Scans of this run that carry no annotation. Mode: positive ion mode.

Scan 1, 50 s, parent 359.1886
105.0331, 14%
129.1013, 19%
139.8835, 11%
143.1132, 29%
147.0343, 13%
153.1047, 13%
163.0754, 11%
183.0769, 11%
189.0856, 100%
190.0886, 14%
203.1022, 14%
227.9775, 12%
244.0204, 11%
285.1309, 11%
287.0024, 12%
312.1077, 12%
323.0002, 12%
357.2147, 28%

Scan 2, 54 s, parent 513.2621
127.0874, 24%
155.0789, 19%
171.0760, 10%
172.0780, 9%
286.1378, 12%
302.1358, 17%
303.1384, 11%
306.0129, 9%
307.9970, 20%
313.1105, 11%
359.1882, 17%
433.4029, 11%
450.2221, 10%
466.1249, 10%
503.1757, 9%
511.2582, 10%
511.7341, 9%
513.2646, 100%

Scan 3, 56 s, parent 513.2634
127.0854, 53%
139.0844, 9%
153.1047, 13%
155.0804, 24%
228.0887, 9%
242.1112, 22%
253.1005, 11%
286.1366, 13%
302.1365, 13%
304.0837, 9%
315.1211, 10%
352.9307, 10%
357.2247, 9%
359.1906, 13%
396.1843, 18%
396.2223, 10%
488.2083, 10%
513.2638, 100%

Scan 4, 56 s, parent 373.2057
133.0625, 11%
143.0799, 20%
147.0772, 19%
170.0875, 11%
171.0758, 16%
196.1544, 14%
213.9913, 11%
228.1398, 13%
238.0602, 11%
242.0688, 11%
260.1244, 37%
278.0443, 11%
293.1682, 11%
330.1087, 11%
341.7885, 11%
348.0090, 11%
371.6538, 12%
373.2064, 100%

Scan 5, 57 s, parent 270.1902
98.0597, 17%
98.9722, 10%
128.9577, 10%
142.1073, 9%
155.0844, 14%
157.1031, 9%
166.1204, 21%
183.1467, 39%
198.9404, 12%
209.1340, 10%
211.1447, 44%
213.9826, 9%
223.0641, 9%
226.9720, 15%
232.0614, 9%
253.1612, 15%
268.1190, 9%
270.1905, 100%

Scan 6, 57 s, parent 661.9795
155.0786, 13%
203.0400, 11%
214.8890, 13%
238.0847, 12%
283.9927, 11%
288.8327, 11%
292.8683, 14%
323.9508, 12%
440.4458, 13%
463.0450, 13%
481.0711, 13%
489.6781, 15%
534.2668, 11%
544.2911, 11%
616.6797, 11%
647.0997, 11%
659.9865, 100%
660.2816, 17%

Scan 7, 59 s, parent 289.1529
104.0612, 9%
105.0689, 19%
106.0769, 8%
132.1024, 8%
140.0696, 8%
160.0449, 8%
172.0056, 8%
184.0925, 9%
185.0875, 8%
200.9046, 9%
202.1195, 8%
233.1147, 9%
254.9308, 8%
259.1413, 12%
262.9400, 9%
276.9536, 8%
277.1027, 9%
289.1540, 100%

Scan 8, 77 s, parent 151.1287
106.0624, 5%
107.0774, 4%
108.0785, 5%
111.0030, 6%
120.0796, 9%
121.0703, 5%
122.0974, 4%
123.0868, 6%
128.0194, 5%
131.9950, 6%
134.0977, 26%
134.9911, 5%
135.1039, 100%
136.1080, 18%
137.1106, 5%
149.0199, 5%
149.1098, 5%
151.1305, 25%

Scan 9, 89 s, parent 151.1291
91.0550, 6%
107.0739, 7%
108.0764, 5%
117.0788, 7%
119.0206, 5%
120.0847, 5%
121.0221, 6%
121.0864, 7%
122.0951, 4%
130.9977, 6%
134.0263, 6%
134.0957, 54%
135.1032, 100%
135.1461, 6%
136.1068, 11%
148.1127, 8%
149.1195, 17%
151.1294, 27%

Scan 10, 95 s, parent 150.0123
91.0532, 7%
91.9995, 8%
93.0678, 6%
110.9778, 7%
120.0782, 15%
121.0879, 8%
122.0952, 6%
128.0194, 7%
132.0019, 12%
133.0811, 7%
133.9411, 5%
134.0945, 48%
135.1029, 100%
136.1068, 20%

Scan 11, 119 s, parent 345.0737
107.0490, 15%
163.0780, 17%
181.0378, 16%
205.0302, 15%
209.9812, 15%
210.0360, 21%
241.0421, 21%
252.0095, 17%
252.0854, 15%
270.1042, 17%
280.0992, 19%
284.1060, 18%
299.0693, 63%
317.0822, 27%
326.1434, 15%
335.0922, 100%
343.1042, 26%
345.0725, 64%

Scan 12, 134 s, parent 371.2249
127.0872, 41%
176.0412, 15%
215.1378, 100%
216.1460, 16%
227.1612, 16%
242.9152, 16%
243.9430, 17%
249.9320, 19%
250.1396, 16%
272.0180, 16%
272.1606, 41%
272.8228, 17%
273.1713, 17%
341.2311, 16%
349.0052, 16%
349.9949, 19%
351.1687, 16%
371.2295, 53%

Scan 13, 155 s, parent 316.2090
116.0718, 11%
124.1157, 11%
138.9578, 11%
149.0634, 11%
153.0384, 10%
173.1297, 23%
173.9954, 12%
184.1764, 10%
185.9280, 12%
194.9162, 11%
201.1232, 10%
211.0670, 10%
261.1458, 11%
265.8268, 11%
267.1751, 11%
283.0648, 9%
286.1302, 12%
316.2110, 100%

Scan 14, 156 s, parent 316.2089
102.0910, 38%
111.0722, 9%
116.0680, 14%
116.9109, 9%
123.1160, 17%
143.1206, 10%
149.0615, 10%
172.9496, 10%
173.1245, 10%
173.1485, 12%
193.9920, 9%
223.0971, 9%
241.8988, 9%
242.9276, 10%
247.0988, 10%
250.9082, 9%
301.7841, 12%
316.2101, 100%

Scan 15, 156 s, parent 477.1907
226.9363, 12%
233.0754, 16%
237.1187, 16%
266.0118, 13%
275.1022, 15%
277.0964, 13%
281.1661, 12%
318.0642, 13%
359.9612, 13%
378.1284, 15%
378.8752, 13%
379.1221, 17%
393.1901, 13%
423.6680, 16%
435.2035, 13%
460.2277, 14%
468.5090, 15%
477.1923, 100%

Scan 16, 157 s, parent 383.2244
127.0851, 19%
155.0819, 22%
211.0757, 18%
229.1551, 45%
235.1137, 15%
250.0578, 15%
259.1331, 15%
266.1286, 17%
286.1738, 42%
287.1849, 14%
294.9193, 15%
309.6693, 15%
313.2023, 16%
365.2897, 24%
373.1906, 14%
378.8801, 14%
381.2614, 15%
383.2290, 100%

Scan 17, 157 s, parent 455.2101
143.0818, 4%
167.0829, 7%
215.1392, 100%
216.1422, 11%
241.0811, 6%
286.1374, 12%
287.1511, 5%
320.9991, 4%
338.1366, 5%
382.1479, 4%
397.1540, 8%
409.2078, 6%
420.2015, 4%
424.0001, 5%
440.6802, 4%
453.1589, 5%
453.2055, 5%
455.2133, 9%

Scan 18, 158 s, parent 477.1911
151.0115, 9%
177.0063, 8%
187.1076, 9%
233.1270, 8%
242.1062, 8%
251.1257, 9%
263.0661, 12%
305.1226, 7%
310.9801, 8%
322.0018, 7%
367.6518, 8%
378.1232, 13%
386.9404, 7%
408.1241, 7%
433.0637, 7%
454.1805, 8%
475.1751, 9%
477.1945, 100%

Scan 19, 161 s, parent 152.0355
91.0494, 8%
106.0686, 7%
111.0051, 5%
116.9324, 5%
117.0681, 6%
128.0352, 7%
130.9430, 5%
131.9996, 5%
132.0636, 6%
134.0961, 34%
134.8224, 6%
134.9496, 4%
135.1035, 59%
136.1084, 14%
136.9918, 7%
139.0634, 7%
148.1127, 6%
150.1273, 100%

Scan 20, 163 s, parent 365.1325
116.0025, 16%
154.0471, 13%
155.0764, 13%
187.9525, 13%
201.1278, 13%
206.1232, 13%
219.9366, 13%
236.9042, 17%
244.0798, 13%
249.1020, 14%
268.9249, 14%
280.9393, 15%
341.2133, 16%
341.8773, 13%
347.7941, 15%
349.1427, 13%
353.1555, 15%
365.1346, 100%

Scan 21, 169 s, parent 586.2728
112.0855, 13%
157.1028, 12%
255.1396, 13%
311.1722, 14%
345.7889, 13%
444.0792, 12%
446.0693, 13%
447.3354, 14%
465.2091, 13%
530.4652, 13%
546.7739, 13%
564.2195, 14%
566.2839, 20%
570.2662, 14%
575.2850, 21%
575.7856, 20%
584.2541, 18%
586.2781, 100%

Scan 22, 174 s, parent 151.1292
94.0611, 4%
110.0072, 6%
110.9758, 7%
118.0672, 6%
120.0851, 5%
121.1032, 6%
124.0691, 6%
128.0217, 13%
128.9624, 5%
129.8814, 5%
129.9974, 4%
134.0963, 35%
134.9380, 7%
135.1037, 100%
136.1056, 12%
138.1099, 5%
149.0564, 5%
151.1322, 38%

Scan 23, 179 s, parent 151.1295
91.0570, 6%
94.0650, 7%
105.0524, 11%
106.0599, 6%
108.9016, 5%
120.0822, 11%
121.0879, 5%
125.0131, 6%
132.0055, 7%
134.0948, 41%
135.1026, 100%
136.1056, 15%
137.1107, 5%
140.0015, 7%
146.0299, 6%
148.1055, 7%
149.0565, 6%
151.1262, 31%

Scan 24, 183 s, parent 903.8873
279.2007, 6%
281.1027, 6%
283.1086, 37%
286.1234, 6%
420.1866, 8%
447.7229, 7%
534.1157, 5%
641.0698, 6%
644.0079, 100%
644.9355, 8%
645.0093, 16%
646.0194, 6%
646.2958, 5%
664.8847, 6%
709.3898, 6%
737.6971, 6%
743.6442, 6%
787.2657, 5%

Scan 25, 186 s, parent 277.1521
107.0484, 54%
110.0698, 15%
112.0771, 15%
136.0750, 100%
143.0414, 24%
146.0621, 14%
154.0890, 15%
159.8990, 15%
160.0803, 16%
167.1184, 16%
171.1127, 29%
176.9613, 18%
184.0656, 20%
204.0624, 17%
230.9570, 18%
232.1322, 15%
249.1597, 15%
264.1130, 15%

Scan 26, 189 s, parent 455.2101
102.0535, 35%
181.0967, 90%
183.1104, 44%
191.0786, 28%
209.0925, 36%
229.1196, 100%
230.1205, 30%
247.1281, 36%
310.1446, 19%
311.1455, 22%
338.1328, 73%
339.1356, 21%
360.0707, 15%
377.8185, 16%
409.2062, 47%
426.4749, 16%
445.1956, 16%
455.2086, 42%

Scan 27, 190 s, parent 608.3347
127.0873, 11%
155.0838, 24%
183.1492, 22%
184.1598, 10%
187.1027, 16%
224.1386, 11%
240.1788, 10%
337.2234, 17%
338.2255, 10%
373.1097, 11%
403.6534, 12%
477.1553, 11%
515.3472, 12%
559.2604, 11%
564.7428, 11%
564.9982, 10%
605.2529, 12%
608.3398, 100%

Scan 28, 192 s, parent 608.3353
120.0781, 14%
155.0798, 61%
183.1495, 27%
187.1050, 34%
189.0864, 14%
211.1429, 23%
226.1187, 14%
244.1289, 19%
337.2187, 24%
422.2324, 25%
425.1523, 15%
431.0820, 15%
471.2050, 15%
491.2763, 15%
555.7501, 18%
563.5988, 15%
605.7573, 14%
608.3387, 100%

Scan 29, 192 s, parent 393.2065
211.9555, 12%
240.9617, 12%
281.0626, 12%
281.1693, 17%
305.9296, 15%
310.9838, 13%
325.1414, 15%
335.0668, 12%
336.2226, 16%
347.1780, 12%
349.0010, 13%
361.8098, 14%
364.1189, 12%
371.1440, 12%
375.9791, 13%
379.7937, 12%
386.6727, 12%
393.2086, 100%

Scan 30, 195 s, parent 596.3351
128.0937, 11%
155.0817, 21%
169.1357, 44%
183.0814, 11%
198.1302, 12%
226.1165, 16%
236.1405, 19%
254.1499, 13%
272.1609, 20%
297.1956, 19%
303.0958, 11%
325.1859, 12%
376.0835, 11%
382.2114, 17%
437.2070, 11%
488.4244, 12%
551.2601, 12%
596.3387, 100%

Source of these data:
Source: Fusobacterium periodonticum
Acquired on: maXis
Material: biofilm extract
Title: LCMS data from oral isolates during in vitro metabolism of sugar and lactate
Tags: oral bacteria
